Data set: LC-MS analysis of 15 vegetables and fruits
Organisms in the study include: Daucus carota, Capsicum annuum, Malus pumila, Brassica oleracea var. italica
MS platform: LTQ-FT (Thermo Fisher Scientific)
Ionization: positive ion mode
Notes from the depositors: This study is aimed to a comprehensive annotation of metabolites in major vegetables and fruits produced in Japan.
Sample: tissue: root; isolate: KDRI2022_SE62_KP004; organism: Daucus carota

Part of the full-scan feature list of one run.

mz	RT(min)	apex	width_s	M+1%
450.270	92.87	3.0e3	41	-
345.206	92.94	1.1e4	22	-
303.195	92.94	7.0e3	15	-
243.174	92.94	5.7e3	16	-
484.277	93.01	4.4e3	41	-
641.574	93.07	6.7e3	37	-
337.237	93.07	6.2e3	22	-
1380.803	93.07	5.4e3	37	-
510.291	93.07	3.7e3	27	-
615.789	93.13	7.4e3	66	-
466.264	93.13	4.3e3	87	-
372.330	93.13	3.8e3	26	-
394.240	93.13	3.0e3	37	-
524.309	93.13	2.8e3	45	-
380.227	93.13	2.7e3	22	-
496.279	93.13	2.2e3	20	-
414.430	93.20	1.1e4	31	-
671.555	93.20	5.6e3	41	-
326.212	93.25	7.1e3	15	-
512.277	93.25	4.5e3	26	-
355.230	93.25	2.7e3	44	-
751.765	93.29	7.1e3	72	-
261.086	93.29	3.6e3	58	-
327.214	93.29	3.5e3	15	-
429.210	93.29	3.4e3	30	-
528.306	93.35	2.7e3	34	-
747.522	93.39	5.6e3	35	-
645.591	93.39	5.6e3	132	-
408.277	93.39	3.8e3	35	-
238.071	93.39	3.1e3	26	-
373.238	93.45	4.5e3	23	-
962.244	93.57	8.6e3	27	-
380.189	93.63	9.9e3	29	-
668.610	93.63	7.2e3	66	-
528.299	93.63	5.0e3	87	-
415.226	93.63	2.7e3	20	-
675.748	93.69	1.9e4	64	-
354.319	93.69	1.2e4	290	-
846.078	93.69	6.2e3	27	-
789.034	93.69	5.2e3	16	-
414.233	93.69	4.3e3	33	-
380.923	93.74	6.0e3	49	-
1127.628	93.74	5.8e3	27	-
654.524	93.83	5.8e3	87	-
736.456	93.91	7.0e3	55	-
510.297	93.91	4.2e3	40	-
468.284	93.91	4.2e3	46	-
340.227	93.99	7.4e4	24	-
358.237	93.99	2.3e4	24	-
299.200	93.99	7.9e3	20	-
512.272	93.99	5.1e3	22	-
920.515	93.99	4.5e3	26	-
291.123	94.05	5.0e4	22	16
615.794	94.05	8.3e3	90	-
372.345	94.05	6.0e3	27	-
436.251	94.05	4.0e3	27	-
323.241	94.05	3.7e3	35	-
498.292	94.05	2.9e3	28	-
413.157	94.11	8.0e3	14	-
637.541	94.11	4.7e3	94	-
426.234	94.11	4.1e3	49	-
748.641	94.17	1.3e4	60	-
368.425	94.17	6.6e3	39	-
562.071	94.17	4.8e3	52	-
410.238	94.17	4.6e3	115	-
352.199	94.17	2.6e3	25	-
412.257	94.23	4.5e3	38	-
342.250	94.23	2.5e3	17	-
522.356	94.33	4.4e4	78	35
265.216	94.33	8.0e3	24	-
428.337	94.33	6.2e3	151	-
748.508	94.33	4.1e3	41	-
632.154	94.38	1.4e4	17	-
640.559	94.38	1.2e4	192	-
524.304	94.38	3.8e3	35	-
190.050	94.45	8.5e3	34	-
352.193	94.45	3.0e3	31	-
466.268	94.52	4.5e3	38	-
522.291	94.52	4.3e3	25	-
959.673	94.58	8.0e3	90	-
653.596	94.64	6.2e3	114	-
839.164	94.70	7.7e3	98	-
847.068	94.70	6.4e3	69	-
468.276	94.70	5.5e3	28	-
380.189	94.75	6.4e3	29	-
333.205	94.75	5.5e3	20	-
665.458	94.75	4.2e3	44	-
524.311	94.79	3.6e3	24	-
428.251	94.85	3.1e3	41	-
747.515	94.91	5.8e3	123	-
394.241	94.91	2.9e3	33	-
207.159	94.91	2.2e3	26	-
607.257	94.99	8.0e3	23	-
326.211	95.07	7.6e4	24	23
673.219	95.07	1.8e4	20	-
380.228	95.07	3.0e3	36	-
634.458	95.14	5.0e3	33	-
378.245	95.14	3.3e3	29	-
1072.309	95.20	5.8e3	46	-
654.516	95.20	5.3e3	94	-
